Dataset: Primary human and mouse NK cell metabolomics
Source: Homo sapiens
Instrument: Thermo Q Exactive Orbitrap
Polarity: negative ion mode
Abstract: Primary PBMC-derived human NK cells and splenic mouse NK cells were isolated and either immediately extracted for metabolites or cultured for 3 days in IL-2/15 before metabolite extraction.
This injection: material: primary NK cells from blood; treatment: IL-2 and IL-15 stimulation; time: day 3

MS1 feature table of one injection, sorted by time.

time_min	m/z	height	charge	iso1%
7.44	145.013	7.5e4	-	-
7.44	129.031	6.3e4	-	-
7.44	661.165	5.9e4	-	-
7.44	103.002	3.8e4	-	-
7.50	205.016	8.8e4	-	-
7.50	466.120	8.5e4	-	-
7.50	830.148	8.0e4	-	-
7.50	850.203	7.9e4	-	-
7.50	313.101	7.2e4	-	-
7.50	134.893	6.8e4	-	-
7.50	173.044	6.6e4	-	-
7.50	193.034	5.7e4	-	-
7.50	293.098	5.0e4	-	-
7.50	808.165	4.9e4	-	-
7.50	95.023	4.4e4	-	-
7.55	693.115	2.0e5	-	-
7.55	715.097	1.6e5	-	-
7.55	416.176	1.6e5	1	21
7.55	319.025	1.3e5	-	-
7.55	557.140	1.2e5	-	-
7.55	424.031	1.1e5	-	-
7.55	322.111	9.1e4	-	-
7.55	266.087	7.3e4	-	-
7.55	230.038	6.3e4	-	-
7.55	404.012	5.1e4	-	-
7.55	233.153	3.0e4	-	-
7.55	136.050	2.3e4	-	-
7.61	207.035	1.5e5	-	-
7.61	334.103	6.4e4	-	-
7.61	403.118	5.6e4	-	-
7.61	249.053	3.3e4	-	-
7.61	73.568	2.9e4	-	-
7.61	96.991	2.4e4	-	-
7.61	187.096	2.2e4	-	-
7.61	170.117	1.7e4	-	-
7.61	166.060	1.6e4	-	-
7.61	77.968	1.5e4	-	-
7.66	194.904	1.4e5	-	-
7.66	377.083	1.4e5	-	-
7.66	378.096	8.0e4	-	-
7.66	176.042	6.4e4	-	-
7.66	121.039	6.1e4	-	-
7.66	404.102	4.9e4	-	-
7.66	379.080	4.6e4	-	-
7.66	149.044	2.4e4	-	-
7.66	170.100	2.1e4	-	-
7.72	172.956	1.7e5	-	-
7.72	154.946	1.3e5	-	-
7.72	72.008	8.4e4	-	-
7.72	218.065	6.9e4	-	-
7.72	247.080	5.3e4	-	-
7.72	208.933	3.7e4	-	-
7.72	218.009	3.7e4	-	-
7.72	166.049	3.2e4	-	-
7.72	285.985	3.2e4	-	-
7.72	134.863	2.5e4	-	-
7.72	117.927	2.2e4	-	-
7.72	170.080	2.1e4	-	-
7.77	236.029	1.4e5	-	-
7.77	282.044	8.3e4	-	-
7.77	290.103	6.1e4	-	-
7.77	366.119	4.7e4	-	-
7.77	182.044	2.9e4	-	-
7.77	223.038	2.4e4	-	-
7.77	159.076	2.1e4	-	-
7.77	219.086	1.6e4	-	-
7.77	221.153	1.6e4	-	-
7.77	269.102	1.5e4	-	-
7.82	360.021	1.7e5	-	-
7.82	166.016	1.7e5	-	-
7.82	364.139	1.5e5	-	-
7.82	145.049	1.4e5	-	-
7.82	208.019	1.3e5	-	-
7.82	296.085	1.2e5	-	-
7.82	345.139	9.8e4	-	-
7.82	199.071	8.2e4	-	-
7.82	527.187	7.9e4	-	-
7.82	528.170	4.2e4	-	-
7.82	288.063	4.0e4	-	-
7.82	218.085	2.5e4	-	-
7.82	195.904	2.4e4	-	-
7.88	555.177	1.8e5	-	-
7.88	128.028	1.6e5	-	-
7.88	245.969	1.3e5	-	-
7.88	556.161	1.3e5	-	-
7.88	574.099	1.2e5	-	-
7.88	497.091	8.4e4	-	-
7.88	144.065	7.4e4	-	-
7.88	425.134	7.3e4	-	-
7.88	375.016	7.2e4	-	-
7.88	455.093	6.9e4	-	-
7.88	140.010	6.5e4	-	-
7.88	170.044	6.1e4	-	-
7.88	152.994	4.8e4	-	-
7.88	519.071	4.8e4	-	-
7.88	159.064	4.4e4	-	-
7.88	359.025	4.2e4	-	-
7.88	127.075	3.4e4	-	-
7.88	509.157	3.0e4	-	-
7.88	389.130	2.8e4	-	-
7.88	311.167	2.5e4	-	-
7.88	325.182	2.5e4	-	-
7.88	152.070	2.5e4	-	-
7.88	526.190	2.5e4	-	-
7.88	141.065	2.5e4	-	-
7.88	173.080	2.2e4	-	-
7.88	386.180	1.8e4	-	-
7.93	353.025	1.9e5	-	-
7.93	146.054	1.8e5	-	-
7.93	183.969	1.7e5	-	-
7.93	506.081	1.6e5	1	27
7.93	102.058	1.6e5	-	-
7.93	528.078	1.4e5	1	18
7.93	243.061	1.3e5	-	-
7.93	333.109	1.2e5	-	-
7.93	78.957	1.1e5	-	-
7.93	186.024	1.1e5	-	-
7.93	349.016	1.0e5	-	-
7.93	548.149	9.8e4	-	-
7.93	102.051	9.6e4	-	-
7.93	353.035	9.5e4	-	-
7.93	317.055	9.3e4	-	-
7.93	522.059	8.1e4	-	-
7.93	250.018	8.0e4	-	-
7.93	204.050	7.3e4	-	-
7.93	327.995	6.9e4	-	-
7.93	115.919	6.9e4	-	-
7.93	370.998	6.6e4	-	-
7.93	261.071	6.6e4	-	-
7.93	468.180	6.2e4	-	-
7.93	128.027	6.1e4	-	-
7.93	128.041	5.2e4	-	-
7.93	526.165	4.7e4	-	-
7.93	486.088	4.6e4	-	-
7.93	335.073	4.1e4	-	-
7.93	351.012	4.0e4	-	-
7.93	188.000	3.8e4	-	-
7.93	102.061	3.5e4	-	-
7.93	99.924	3.4e4	-	-
7.93	521.129	3.1e4	-	-
7.93	287.985	2.9e4	-	-
7.93	215.045	2.6e4	-	-
7.93	249.148	2.4e4	-	-
7.93	269.211	2.3e4	-	-
7.93	329.122	2.3e4	-	-
7.93	320.009	2.1e4	-	-
7.93	250.143	1.9e4	-	-
7.93	126.018	1.5e4	-	-
7.98	293.097	1.6e5	-	-
7.98	267.010	1.5e5	-	-
7.98	331.053	1.3e5	-	-
7.98	267.071	1.2e5	-	-
7.98	100.039	1.1e5	-	-
7.98	129.030	1.1e5	-	-
7.98	297.020	9.9e4	-	-
7.98	131.081	9.2e4	-	-
7.98	103.051	8.8e4	-	-
7.98	202.002	8.6e4	-	-
7.98	184.000	5.5e4	-	-
7.98	326.095	5.2e4	-	-
7.98	192.021	4.8e4	-	-
7.98	266.003	3.4e4	-	-
7.98	260.022	3.1e4	-	-
7.98	195.024	2.9e4	-	-
7.98	185.080	2.7e4	-	-
7.98	315.059	2.3e4	-	-
7.98	100.932	2.3e4	-	-
7.98	215.958	2.2e4	-	-
7.98	130.021	2.2e4	-	-
7.98	148.951	2.0e4	-	-
7.98	375.246	1.9e4	-	-
7.98	78.965	1.9e4	-	-
7.98	123.055	1.7e4	-	-
8.03	329.110	2.1e5	-	-
8.03	257.124	6.9e4	-	-
8.03	112.984	3.3e4	-	-
8.03	304.059	3.1e4	-	-
8.03	189.039	3.0e4	-	-
8.03	163.111	2.1e4	-	-
8.03	120.995	1.5e4	-	-
8.08	106.039	1.0e5	-	-
8.08	484.115	5.3e4	-	-
8.08	213.015	4.4e4	-	-
8.08	132.053	2.5e4	-	-
8.08	187.096	2.1e4	-	-
8.14	168.041	1.5e5	-	-
8.14	152.010	1.3e5	-	-
8.14	315.095	1.2e5	-	-
8.14	334.124	1.1e5	1	17
8.14	95.960	8.1e4	-	-
8.14	280.034	6.0e4	-	-
8.14	123.900	5.3e4	-	-
8.14	118.950	3.6e4	-	-
8.14	225.063	3.6e4	-	-
8.14	166.026	1.8e4	-	-
8.14	241.216	1.4e4	-	-
8.14	114.956	1.3e4	-	-
8.19	331.012	1.2e5	-	-
8.19	111.007	1.2e5	-	-
8.19	133.026	1.2e5	-	-
